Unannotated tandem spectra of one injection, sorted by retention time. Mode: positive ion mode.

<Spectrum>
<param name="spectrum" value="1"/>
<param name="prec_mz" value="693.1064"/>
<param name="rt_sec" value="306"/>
<mzs>84.0444 96.0443 126.0546 138.0545 139.0578 144.0651 168.0648 186.0757 187.0790 247.0919 248.0947 409.1444</mzs>
<intensities>4 5 37 49 4 29 22 36 3 100 11 3</intensities>
</Spectrum>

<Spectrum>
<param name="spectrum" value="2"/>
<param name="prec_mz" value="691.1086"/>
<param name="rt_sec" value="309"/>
<mzs>96.0447 126.0546 138.0547 144.0647 168.0651 186.0754 247.0918 248.0941</mzs>
<intensities>5 29 55 19 24 31 100 10</intensities>
</Spectrum>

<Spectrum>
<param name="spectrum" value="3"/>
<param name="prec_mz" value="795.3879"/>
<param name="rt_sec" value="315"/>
<mzs>182.1161 201.1223 229.1180 244.0923 261.1194 289.1534 300.1542 306.1816 324.1908 425.2032 549.2639 567.2770 648.3339 795.3874</mzs>
<intensities>6 9 13 9 10 8 6 7 6 7 7 9 7 100</intensities>
</Spectrum>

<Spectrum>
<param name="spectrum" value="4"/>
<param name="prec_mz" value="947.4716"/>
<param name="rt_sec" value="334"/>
<mzs>100.0389 141.0656 143.0811 229.1177 239.1427 258.1090 275.1341 277.1220 300.1548 409.2129 701.3516 911.4539 929.4602 947.4719</mzs>
<intensities>6 6 10 12 9 8 11 10 14 6 11 6 6 100</intensities>
</Spectrum>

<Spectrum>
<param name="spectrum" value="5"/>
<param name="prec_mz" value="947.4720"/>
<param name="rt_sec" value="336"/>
<mzs>100.0395 141.0655 143.0805 229.1183 239.1430 258.1088 275.1347 277.1225 300.1557 409.2117 630.3124 701.3492 929.4606 947.4724</mzs>
<intensities>6 6 12 10 9 9 9 6 13 7 6 12 10 100</intensities>
</Spectrum>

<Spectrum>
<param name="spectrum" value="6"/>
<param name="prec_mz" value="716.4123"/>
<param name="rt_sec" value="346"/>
<mzs>175.1186 201.0979 202.1007 716.4125</mzs>
<intensities>29 100 8 52</intensities>
</Spectrum>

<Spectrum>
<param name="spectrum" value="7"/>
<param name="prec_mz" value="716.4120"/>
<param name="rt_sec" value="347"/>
<mzs>175.1187 201.0980 202.1005 716.4135</mzs>
<intensities>29 100 9 55</intensities>
</Spectrum>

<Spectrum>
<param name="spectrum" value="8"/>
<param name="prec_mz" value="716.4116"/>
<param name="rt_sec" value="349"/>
<mzs>175.1188 201.0980 202.1009 716.4134</mzs>
<intensities>29 100 8 55</intensities>
</Spectrum>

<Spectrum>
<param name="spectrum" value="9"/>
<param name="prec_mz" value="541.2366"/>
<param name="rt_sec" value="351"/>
<mzs>112.0864 115.0865 116.0708 121.0644 185.0374 197.1030 227.1412 425.2520 443.2620 541.2377</mzs>
<intensities>13 22 30 13 11 31 18 13 20 100</intensities>
</Spectrum>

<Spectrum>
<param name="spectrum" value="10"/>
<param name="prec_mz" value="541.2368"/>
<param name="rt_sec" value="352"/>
<mzs>72.0808 112.0871 115.0864 116.0704 121.0644 183.0218 184.1316 185.0366 197.1027 212.1263 227.1427 239.1412 443.2624 541.2362</mzs>
<intensities>7 8 9 15 10 6 6 8 12 6 16 5 8 100</intensities>
</Spectrum>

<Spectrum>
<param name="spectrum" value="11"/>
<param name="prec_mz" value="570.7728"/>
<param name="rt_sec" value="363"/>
<mzs>100.0392 118.0866 127.0323 184.0899 185.0973 186.1052 230.0953 539.7708 540.7638 548.7759 549.2788 549.7722 550.2683 570.7719</mzs>
<intensities>7 6 5 7 18 15 9 8 8 17 11 11 6 100</intensities>
</Spectrum>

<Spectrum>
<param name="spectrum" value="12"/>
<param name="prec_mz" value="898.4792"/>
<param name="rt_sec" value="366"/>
<mzs>190.0849 255.1435 269.1602 270.1631 283.1399 286.1858 409.2128 472.2177 584.3166 849.4249 866.4515 867.4552 868.4559 898.4771</mzs>
<intensities>3 2 10 2 2 2 2 2 2 3 22 13 3 100</intensities>
</Spectrum>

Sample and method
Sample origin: Corallistidae (sponge)
Preparation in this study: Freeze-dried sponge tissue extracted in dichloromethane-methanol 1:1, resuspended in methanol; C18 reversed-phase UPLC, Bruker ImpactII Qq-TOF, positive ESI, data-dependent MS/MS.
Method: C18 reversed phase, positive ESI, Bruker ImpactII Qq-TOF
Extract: dichloromethane-methanol (1:1)
Setting: Solomon Islands
Material: frozen sponge tissue
Title: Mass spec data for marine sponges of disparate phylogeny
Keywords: Marine sponge, Natural products
Repository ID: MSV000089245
